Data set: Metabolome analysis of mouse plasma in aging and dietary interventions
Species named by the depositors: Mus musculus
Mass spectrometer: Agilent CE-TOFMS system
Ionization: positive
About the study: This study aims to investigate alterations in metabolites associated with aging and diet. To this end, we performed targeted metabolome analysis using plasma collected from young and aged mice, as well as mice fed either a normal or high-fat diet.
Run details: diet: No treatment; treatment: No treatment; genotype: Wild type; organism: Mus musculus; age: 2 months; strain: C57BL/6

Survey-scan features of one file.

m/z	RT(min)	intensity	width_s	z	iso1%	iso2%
64.019	33.98	2.3e3	8	-	-	-
66.408	33.99	5.9e3	6	-	-	-
66.955	33.99	3.2e3	6	-	-	-
165.015	33.99	3.0e3	15	-	-	-
101.018	33.99	2.6e3	6	-	-	-
203.078	34.00	2.7e3	6	-	-	-
429.319	34.00	2.3e3	136	-	-	-
68.075	34.01	2.8e3	3	-	-	-
68.022	34.03	3.6e3	3	-	-	-
297.245	34.04	2.7e3	25	-	-	-
182.033	34.05	3.2e3	12	-	-	-
65.883	34.07	1.0e4	5	-	-	-
66.870	34.07	3.5e3	7	-	-	-
125.039	34.07	3.3e3	88	-	-	-
251.073	34.07	2.8e3	51	-	-	-
51.106	34.07	2.3e3	59	-	-	-
116.986	34.08	4.6e3	7	-	-	-
67.247	34.08	2.7e3	5	-	-	-
66.160	34.09	1.3e4	5	-	-	-
66.230	34.09	8.5e3	8	-	-	-
93.052	34.10	3.8e3	47	-	-	-
165.008	34.10	2.7e3	35	-	-	-
87.081	34.11	2.7e3	64	-	-	-
129.033	34.12	1.2e4	7	-	-	-
66.417	34.12	5.6e3	4	-	-	-
107.072	34.12	3.5e3	33	-	-	-
116.996	34.13	4.9e3	13	-	-	-
64.980	34.14	2.9e3	9	-	-	-
66.206	34.17	9.6e3	11	-	-	-
66.277	34.18	6.9e3	9	-	-	-
66.667	34.19	4.2e3	4	-	-	-
67.238	34.19	2.7e3	5	-	-	-
97.202	34.19	2.4e3	12	-	-	-
64.923	34.19	2.2e3	9	-	-	-
66.719	34.21	4.0e3	7	-	-	-
179.030	34.22	3.9e3	61	-	-	-
64.017	34.22	2.5e3	14	-	-	-
443.335	34.24	4.5e3	45	-	-	-
162.995	34.24	3.8e3	35	-	-	-
66.160	34.25	1.2e4	6	-	-	-
66.634	34.25	4.2e3	6	-	-	-
116.986	34.27	4.9e3	8	-	-	-
101.009	34.27	3.2e3	51	-	-	-
182.033	34.27	2.7e3	5	-	-	-
66.756	34.28	3.8e3	5	-	-	-
65.944	34.29	9.4e3	6	-	-	-
425.219	34.29	6.5e3	35	-	-	-
66.691	34.29	4.2e3	6	-	-	-
116.991	34.31	5.9e3	4	-	-	-
219.054	34.31	4.6e3	65	-	-	-
68.022	34.32	4.2e3	15	-	-	-
162.990	34.32	4.1e3	34	-	-	-
84.962	34.32	3.0e3	71	-	-	-
66.973	34.33	3.3e3	6	-	-	-
182.038	34.33	3.0e3	26	-	-	-
67.479	34.33	2.2e3	8	-	-	-
97.212	34.34	2.3e3	13	-	-	-
68.068	34.35	2.4e3	5	-	-	-
66.804	34.37	3.6e3	6	-	-	-
201.112	34.37	2.3e3	13	-	-	-
385.290	34.38	2.7e3	22	-	-	-
183.210	34.38	2.2e3	57	-	-	-
135.028	34.40	3.9e3	80	-	-	-
66.512	34.41	5.2e3	4	-	-	-
69.056	34.43	7.7e3	233	-	-	-
66.752	34.44	3.8e3	5	-	-	-
66.898	34.44	3.5e3	4	-	-	-
65.968	34.45	9.0e3	5	-	-	-
67.304	34.47	2.8e3	8	-	-	-
64.984	34.47	2.6e3	5	-	-	-
425.212	34.48	6.4e3	5	-	-	-
66.545	34.48	4.8e3	9	-	-	-
67.228	34.48	2.9e3	7	-	-	-
203.073	34.48	2.8e3	9	-	-	-
66.024	34.50	8.2e3	4	-	-	-
125.039	34.50	2.9e3	48	-	-	-
162.995	34.51	3.6e3	11	-	-	-
68.017	34.52	4.3e3	5	-	-	-
203.078	34.54	3.2e3	11	-	-	-
68.997	34.55	5.9e3	61	-	-	-
129.033	34.57	1.3e4	17	-	-	-
355.288	34.57	5.1e3	3	-	-	-
66.681	34.57	4.2e3	9	-	-	-
66.362	34.58	6.2e3	5	-	-	-
125.043	34.58	2.3e3	4	-	-	-
116.996	34.59	5.0e3	5	-	-	-
297.245	34.60	2.5e3	9	-	-	-
66.945	34.61	3.4e3	10	-	-	-
385.291	34.61	2.6e3	11	-	-	-
66.019	34.62	8.8e3	5	-	-	-
161.059	34.63	5.0e3	59	-	-	-
64.018	34.63	3.0e3	23	-	-	-
197.229	34.64	2.4e3	69	-	-	-
68.021	34.69	4.0e3	13	-	-	-
66.926	34.69	3.2e3	6	-	-	-
66.277	34.71	7.1e3	3	-	-	-
66.530	34.71	5.0e3	3	-	-	-
107.072	34.73	3.6e3	17	-	-	-
66.181	34.74	1.3e4	7	-	-	-
64.980	34.74	2.8e3	11	-	-	-
87.083	34.74	2.5e3	18	-	-	-
97.207	34.74	2.4e3	8	-	-	-
67.394	34.75	2.3e3	8	-	-	-
165.015	34.77	2.9e3	9	-	-	-
297.239	34.77	2.6e3	9	-	-	-
137.032	34.78	2.6e3	47	-	-	-
66.446	34.79	5.3e3	5	-	-	-
297.245	34.79	2.5e3	5	-	-	-
93.092	34.80	4.7e3	49	-	-	-
135.024	34.80	3.8e3	7	-	-	-
67.026	34.84	3.2e3	7	-	-	-
66.950	34.84	3.1e3	7	-	-	-
203.073	34.85	3.3e3	27	-	-	-
385.290	34.85	2.6e3	4	-	-	-
66.160	34.87	1.3e4	7	-	-	-
116.996	34.87	5.3e3	7	-	-	-
162.995	34.87	4.5e3	9	-	-	-
97.172	34.88	4.4e3	101	-	-	-
101.012	34.88	2.6e3	10	-	-	-
182.032	34.89	3.2e3	18	-	-	-
297.245	34.89	2.6e3	5	-	-	-
165.015	34.89	2.3e3	6	-	-	-
68.022	34.90	4.0e3	11	-	-	-
67.295	34.90	2.7e3	5	-	-	-
64.018	34.90	2.5e3	14	-	-	-
107.072	34.93	3.2e3	6	-	-	-
87.081	34.93	2.3e3	9	-	-	-
83.149	34.94	2.4e3	9	-	-	-
297.238	34.95	2.8e3	4	-	-	-
162.034	34.98	2.7e3	7	-	-	-
161.038	34.99	1.1e4	3	-	-	-
169.045	34.99	4.9e3	9	-	-	-
195.038	35.00	9.1e3	3	-	-	-
177.011	35.01	1.1e4	8	-	-	-
66.033	35.01	8.1e3	5	-	-	-
112.027	35.02	1.1e4	7	-	-	-
253.078	35.03	1.3e4	8	1	24	-
68.021	35.03	3.5e3	10	-	-	-
171.090	35.04	4.8e3	13	-	-	-
255.088	35.04	3.0e3	4	-	-	-
644.012	35.07	8.4e3	19	1	20	-
355.281	35.08	6.9e3	30	-	-	-
66.230	35.09	7.6e3	6	-	-	-
66.709	35.09	3.9e3	8	-	-	-
297.245	35.09	3.9e3	15	-	-	-
66.855	35.09	3.3e3	9	-	-	-
66.926	35.09	3.2e3	5	-	-	-
201.117	35.09	2.3e3	5	-	-	-
311.254	35.10	7.9e3	76	1	21	-
443.334	35.10	4.4e3	50	-	-	-
66.738	35.10	3.7e3	7	-	-	-
250.078	35.10	3.3e3	21	-	-	-
213.064	35.11	4.6e3	11	-	-	-
212.069	35.11	3.5e3	7	-	-	-
197.224	35.11	2.4e3	13	-	-	-
151.071	35.12	9.6e3	5	-	-	-
66.211	35.12	7.8e3	5	-	-	-
66.615	35.12	4.2e3	6	-	-	-
67.200	35.12	2.7e3	3	-	-	-
355.287	35.13	6.6e3	8	1	26	-
325.271	35.13	5.9e3	31	-	-	-
413.323	35.13	3.9e3	673	-	-	-
487.358	35.13	2.9e3	54	-	-	-
214.072	35.13	2.3e3	11	-	-	-
83.150	35.13	2.2e3	4	-	-	-
426.219	35.14	3.0e3	27	-	-	-
107.069	35.15	3.7e3	13	-	-	-
212.064	35.17	4.2e3	17	-	-	-
151.066	35.18	8.5e3	18	-	-	-
385.298	35.20	2.9e3	5	-	-	-
196.211	35.20	2.7e3	5	2	37	-
166.548	35.20	2.5e3	15	-	-	-
248.086	35.21	1.1e4	18	2	28	-
195.070	35.21	7.8e3	3	-	-	-
292.093	35.21	5.2e3	6	2	24	-
104.041	35.21	4.9e3	27	-	-	-
115.377	35.21	4.1e3	8	-	-	-
211.567	35.21	2.6e3	23	-	-	-
67.219	35.21	2.4e3	6	-	-	-
174.536	35.21	2.4e3	6	-	-	-
166.042	35.21	2.3e3	19	-	-	-
238.083	35.22	8.6e3	30	-	-	-
246.073	35.22	8.2e3	29	-	-	-
204.577	35.22	7.2e3	9	-	-	-
239.081	35.22	3.7e3	5	-	-	-
66.968	35.22	2.7e3	3	-	-	-
284.605	35.22	2.2e3	29	-	-	-
93.460	35.23	6.1e3	5	-	-	-
171.096	35.23	2.5e3	5	-	-	-
197.589	35.23	2.4e3	19	-	-	-
151.094	35.24	5.9e3	21	-	-	-
213.071	35.24	4.4e3	4	-	-	-
66.024	35.25	7.1e3	7	-	-	-
317.085	35.27	6.4e3	31	-	-	-
66.347	35.28	5.3e3	7	-	-	-
107.072	35.29	4.7e3	21	-	-	-
173.083	35.30	2.6e3	10	-	-	-
296.098	35.31	2.4e3	7	-	-	-
231.075	35.31	2.3e3	9	-	-	-
284.101	35.32	6.3e3	11	-	-	-
